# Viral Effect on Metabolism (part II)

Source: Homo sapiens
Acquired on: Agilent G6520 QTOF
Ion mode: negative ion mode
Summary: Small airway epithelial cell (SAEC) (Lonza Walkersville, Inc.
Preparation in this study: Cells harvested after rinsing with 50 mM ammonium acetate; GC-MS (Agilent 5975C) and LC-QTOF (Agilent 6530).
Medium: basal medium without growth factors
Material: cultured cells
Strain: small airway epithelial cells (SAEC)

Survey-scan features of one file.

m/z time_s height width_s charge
269.248 9 1.2e3 23 -
261.059 15 1.4e3 6 -
192.069 15 1.1e3 32 -
248.056 18 1.2e3 5 -
271.010 24 1.2e3 10 -
255.025 26 1.7e3 7 -
248.051 35 1.2e3 18 -
271.012 35 1.1e3 11 -
230.988 37 2.5e3 10 -
265.026 41 1.1e3 34 -
694.960 44 1.2e3 7 -
269.248 45 1.2e3 15 -
269.043 46 1.6e3 87 -
248.055 47 1.3e3 19 -
341.026 51 1.1e3 66 -
494.967 53 1.5e3 84 -
271.012 53 1.1e3 8 -
334.143 53 9.9e2 65 -
174.957 54 1.3e3 42 -
244.985 55 9.9e2 37 -
430.975 56 1.5e3 58 -
248.051 56 1.3e3 8 -
327.013 57 1.4e3 23 -
351.091 59 1.3e3 13 -
262.074 59 1.3e3 16 -
176.984 59 1.1e3 31 -
186.974 59 1.1e3 66 -
447.270 61 1.1e3 39 -
194.986 61 9.9e2 61 -
271.014 63 1.4e3 13 -
230.990 65 2.8e3 78 -
341.030 65 1.2e3 16 -
258.921 66 1.3e3 81 -
263.043 67 2.0e3 11 -
265.146 69 1.2e3 44 -
291.102 69 1.1e3 6 -
211.065 70 1.6e3 60 -
192.071 70 1.1e3 46 -
430.972 71 1.2e3 11 -
220.065 71 1.1e3 20 -
165.021 71 1.0e3 23 -
119.135 72 1.3e3 4 -
261.056 73 1.7e3 81 -
330.980 76 2.2e3 9 -
530.966 76 9.9e2 41 -
480.970 77 1.2e3 33 -
234.048 78 1.4e3 29 -
237.090 78 1.1e3 29 -
156.954 78 1.0e3 8 -
194.937 79 1.4e3 72 -
327.015 80 1.2e3 30 -
265.027 82 1.1e3 41 -
271.014 82 1.1e3 8 -
344.987 83 1.2e3 45 -
365.109 83 1.1e3 95 -
352.036 84 1.1e3 60 -
263.041 85 2.1e3 69 -
327.011 85 1.3e3 9 -
248.053 86 1.5e3 41 -
237.092 87 1.2e3 10 -
208.935 90 1.1e3 23 -
263.044 93 2.1e3 12 -
337.234 93 2.0e3 28 1
454.316 94 2.0e3 14 1
194.938 94 1.4e3 9 -
534.306 95 1.2e3 15 -
60.994 95 1.2e3 13 -
450.360 95 1.0e3 9 -
574.488 97 3.0e3 8 1
242.177 98 2.1e3 6 -
394.972 98 1.4e3 27 -
426.286 98 1.1e3 17 -
570.466 98 1.1e3 6 -
536.503 99 3.5e3 7 1
205.159 99 2.5e3 6 -
596.523 99 2.5e3 7 -
538.520 99 1.7e3 6 1
373.295 99 1.7e3 4 -
343.169 99 1.5e3 5 -
644.959 99 1.4e3 105 -
598.535 99 1.3e3 8 -
399.312 99 1.3e3 5 -
534.485 99 1.1e3 5 -
430.869 99 1.0e3 6 -
354.854 99 1.0e3 18 -
336.325 100 2.7e3 7 1
842.580 100 2.1e3 14 1
125.008 100 1.4e3 27 -
269.042 100 1.1e3 6 -
223.028 101 2.9e3 6 -
253.074 101 2.3e3 16 -
388.815 101 1.5e3 17 -
269.246 101 1.4e3 51 -
236.181 101 1.2e3 7 -
375.309 101 1.1e3 4 -
832.599 101 1.0e3 5 -
352.856 101 9.6e2 29 -
389.324 102 2.6e3 6 -
815.555 102 1.3e3 7 -
781.482 103 2.1e3 5 -
756.548 103 1.3e3 10 -
803.588 103 1.1e3 5 -
758.563 103 1.1e3 7 -
752.540 104 2.0e3 24 1
564.340 104 1.8e3 9 -
281.108 104 1.1e3 6 -
593.341 104 1.1e3 12 -
645.444 104 1.0e3 13 -
799.481 104 1.0e3 12 -
448.262 105 3.3e3 6 -
736.526 105 3.0e3 22 1
735.536 105 2.7e3 21 -
738.498 105 2.6e3 7 -
502.251 105 2.5e3 7 -
616.468 105 2.2e3 22 -
361.190 105 1.8e3 9 -
446.265 105 1.6e3 6 -
647.370 105 1.5e3 10 -
590.340 105 1.5e3 5 -
757.437 105 1.4e3 16 -
773.464 105 1.2e3 9 -
554.330 105 1.2e3 6 -
617.460 105 1.2e3 9 -
447.275 106 3.3e3 21 -
202.054 106 3.3e3 9 -
291.101 106 2.7e3 9 -
475.299 106 2.7e3 10 -
663.355 106 2.3e3 4 -
334.143 106 2.0e3 7 -
583.348 106 1.9e3 20 -
263.102 106 1.7e3 10 -
365.110 106 1.7e3 8 -
462.275 106 1.6e3 8 -
211.064 106 1.6e3 15 -
430.248 106 1.6e3 7 -
565.333 106 1.5e3 5 -
192.070 106 1.5e3 19 -
261.127 106 1.4e3 16 -
557.317 106 1.3e3 10 -
528.275 106 1.3e3 5 -
775.440 106 1.2e3 9 -
215.037 106 1.2e3 8 -
392.233 106 1.1e3 10 -
375.191 106 1.0e3 8 -
478.276 106 9.9e2 7 -
555.312 106 9.8e2 8 -
289.074 106 9.7e2 8 -
194.060 106 9.7e2 5 -
432.263 107 3.4e3 11 -
390.251 107 3.3e3 9 -
351.098 107 2.8e3 10 -
325.021 107 2.7e3 7 -
418.250 107 2.6e3 13 -
339.033 107 2.5e3 7 -
517.281 107 2.5e3 16 -
388.132 107 2.2e3 8 -
391.240 107 2.1e3 14 -
556.325 107 2.0e3 16 -
488.273 107 2.0e3 12 -
408.281 107 1.8e3 7 -
61.989 107 1.8e3 7 -
625.389 107 1.7e3 13 -
318.147 107 1.6e3 14 -
262.076 107 1.6e3 12 -
404.232 107 1.6e3 13 -
377.189 107 1.5e3 8 -
531.288 107 1.5e3 11 -
423.096 107 1.4e3 5 -
350.109 107 1.4e3 7 -
419.236 107 1.3e3 15 -
624.403 107 1.3e3 15 -
618.351 107 1.3e3 8 -
380.978 107 1.2e3 12 -
647.360 107 1.2e3 10 -
286.046 107 1.2e3 9 -
574.314 107 1.2e3 9 -
194.939 107 1.1e3 18 -
429.255 107 1.1e3 6 -
317.099 107 1.1e3 8 -
623.354 107 1.1e3 7 -
609.354 108 3.1e3 18 1
591.335 108 3.0e3 20 -
351.095 108 3.0e3 7 -
174.059 108 2.8e3 13 -
220.065 108 2.4e3 8 -
435.278 108 2.3e3 8 -
661.373 108 2.0e3 11 -
257.047 108 1.7e3 13 -
501.273 108 1.7e3 12 -
617.359 108 1.7e3 8 -
262.074 108 1.6e3 17 -
516.286 108 1.5e3 10 -
232.924 108 1.4e3 6 -
545.292 108 1.2e3 9 -
563.349 108 1.2e3 16 -
406.247 108 1.1e3 5 -
690.362 108 1.0e3 5 -
549.287 108 1.0e3 6 -
649.346 108 1.0e3 9 -
456.254 108 1.0e3 10 -
485.284 108 9.7e2 11 -
461.286 109 3.5e3 17 -
470.255 109 3.5e3 8 -
188.939 109 3.4e3 12 -
473.281 109 2.9e3 18 -
204.913 109 2.9e3 12 -
663.345 109 2.9e3 4 1
274.053 109 2.9e3 9 -
414.253 109 2.8e3 11 -
515.291 109 2.7e3 9 -
472.251 109 2.5e3 5 -
513.290 109 2.3e3 6 -
345.089 109 2.2e3 8 -
592.329 109 2.0e3 9 -
474.261 109 1.9e3 7 -
304.171 109 1.9e3 10 -
636.365 109 1.7e3 11 -
365.230 109 1.7e3 6 -
486.255 109 1.6e3 9 -
543.300 109 1.5e3 10 -
500.269 109 1.4e3 7 -
444.250 109 1.4e3 10 -
494.292 109 1.3e3 10 -
495.278 109 1.3e3 12 -
174.955 109 1.3e3 25 -
603.345 109 1.2e3 4 -
234.047 109 1.2e3 8 -
134.973 109 1.0e3 24 -
237.091 110 1.9e3 22 -
347.211 110 1.1e3 8 -
116.998 110 1.0e3 48 -
449.286 111 3.1e3 11 -
822.576 111 2.4e3 13 -
849.602 111 1.1e3 12 -
734.531 112 3.0e3 15 -
463.291 112 2.2e3 6 -
599.376 112 1.9e3 19 -
795.550 112 1.6e3 24 -
176.982 112 1.5e3 17 -
738.508 113 2.2e3 13 -
570.467 113 1.7e3 4 -
739.501 113 1.3e3 12 -
546.458 113 1.1e3 13 -
667.423 113 1.0e3 14 -
460.309 114 1.4e3 12 -
621.356 114 1.1e3 5 -
535.492 115 1.7e3 15 -
347.208 115 1.4e3 8 -
538.330 115 1.2e3 6 -
537.340 115 1.2e3 11 -
509.473 115 1.1e3 16 -
390.254 116 3.5e3 13 -
842.587 116 3.3e3 15 1
492.873 116 2.4e3 13 -
476.335 116 2.2e3 13 -
60.994 116 1.8e3 11 -
697.294 116 1.4e3 7 -
448.280 116 1.3e3 11 -
364.238 116 1.2e3 6 -
171.007 116 1.2e3 10 -
760.543 116 1.1e3 12 -
780.570 117 2.8e3 17 1
814.557 117 2.1e3 17 1
671.461 117 2.1e3 26 -
463.298 117 2.0e3 13 -
316.906 117 1.5e3 18 -
419.262 117 1.4e3 11 -
267.106 117 1.3e3 19 -
760.558 117 1.3e3 18 -
774.553 117 1.2e3 19 -
643.437 117 1.2e3 7 -
742.534 117 1.2e3 12 -
282.925 117 1.1e3 7 -
580.358 117 1.1e3 13 -
673.475 117 1.1e3 18 -
494.866 117 1.1e3 9 -
407.053 117 1.0e3 21 -
618.580 117 9.7e2 16 -
669.446 117 9.7e2 17 -
740.503 117 9.7e2 8 -
490.877 118 3.2e3 14 -
149.010 118 3.2e3 13 -
698.550 118 2.9e3 23 -
269.034 118 2.8e3 19 -
508.472 118 2.5e3 16 -
706.632 118 2.3e3 20 -
91.023 118 2.1e3 13 -
759.566 118 1.9e3 23 -
510.486 118 1.9e3 18 -
750.547 118 1.9e3 16 1
644.597 118 1.7e3 18 -
365.235 118 1.7e3 9 -
830.599 118 1.7e3 21 1
737.527 118 1.6e3 9 -
651.519 118 1.6e3 16 -
217.028 118 1.5e3 8 -
625.500 118 1.5e3 14 -
682.589 118 1.5e3 22 -
391.250 118 1.4e3 10 -
477.352 118 1.3e3 9 -
280.932 118 1.3e3 7 -
387.305 118 1.2e3 21 -
748.539 118 1.2e3 16 -
784.552 118 1.1e3 8 -
782.552 118 1.1e3 9 -
402.325 118 1.1e3 17 -
680.586 118 1.1e3 17 -
413.202 118 1.0e3 9 -
374.298 118 1.0e3 8 -
457.281 118 1.0e3 8 -
242.176 119 3.1e3 20 -
315.076 119 2.6e3 11 -
648.627 119 2.3e3 27 1
488.885 119 1.9e3 15 -
415.311 119 1.9e3 10 -
594.509 119 1.8e3 12 1
695.311 119 1.7e3 11 -
316.116 119 1.6e3 15 -
338.332 119 9.9e2 15 -
297.048 120 3.0e3 10 1
426.874 120 2.5e3 9 -
375.309 120 2.1e3 16 -
313.277 120 1.9e3 11 -
758.563 120 1.7e3 18 -
150.992 120 1.6e3 16 -
708.646 120 1.6e3 19 1
568.494 120 1.4e3 14 -
834.590 120 1.3e3 15 -
443.256 120 1.1e3 14 -
320.900 120 1.1e3 14 -
620.594 120 1.0e3 17 -
117.000 120 1.0e3 8 -
401.323 121 3.1e3 19 -
597.524 121 3.0e3 19 -
265.253 121 2.4e3 17 -
697.479 121 1.8e3 22 -
728.190 121 1.6e3 18 -
308.294 121 1.4e3 13 -
570.492 121 1.3e3 7 -
725.514 121 1.2e3 12 -
679.550 121 1.2e3 18 -
419.256 121 1.1e3 11 -
396.346 121 1.0e3 16 -
223.130 121 9.7e2 12 -
318.904 122 2.0e3 16 -
432.866 122 2.0e3 18 -
599.533 122 1.9e3 17 -
699.517 122 1.9e3 19 -
211.052 122 1.8e3 18 -
488.892 122 1.8e3 8 -
730.533 122 1.6e3 13 1
267.266 122 1.4e3 10 -
337.231 122 1.3e3 8 -
279.232 122 1.3e3 14 -
361.193 122 1.1e3 8 -
782.560 122 9.8e2 7 -
833.587 122 9.7e2 9 -
426.875 123 2.8e3 16 -
373.294 123 2.6e3 18 -
399.311 123 1.9e3 15 -
653.530 123 1.3e3 13 -
280.929 123 1.3e3 9 -
240.241 123 1.2e3 18 -
506.884 123 1.1e3 14 -
226.988 123 9.6e2 21 -
503.160 124 2.6e3 16 -
342.300 124 2.3e3 6 -
1030.013 124 1.9e3 91 -
749.169 124 1.2e3 18 -
504.888 124 1.2e3 14 -
743.170 125 3.4e3 17 -
133.066 125 3.1e3 17 -
233.189 125 2.1e3 17 -
329.158 125 2.1e3 16 -
1069.303 125 1.8e3 15 1
415.038 125 1.5e3 23 -
459.380 125 1.5e3 15 -
145.051 125 1.3e3 13 -
707.631 125 1.3e3 13 -
741.182 126 2.9e3 18 -
123.011 126 2.7e3 20 -
265.108 126 2.6e3 13 -
115.040 126 1.3e3 25 -
431.076 126 1.2e3 12 -
269.116 126 9.7e2 9 -
135.046 127 1.8e3 24 -
1085.279 127 1.1e3 10 -
153.014 127 1.0e3 12 -
148.040 128 2.6e3 17 -
366.108 128 1.6e3 16 -
209.078 128 1.3e3 5 -
174.057 128 1.1e3 12 -
240.064 128 1.0e3 9 -
344.117 129 2.0e3 23 -
279.119 129 1.6e3 18 -
413.198 129 1.5e3 14 -
365.263 129 1.4e3 10 -
605.995 129 1.2e3 20 -
247.170 129 1.0e3 13 -
101.024 130 2.2e3 23 -
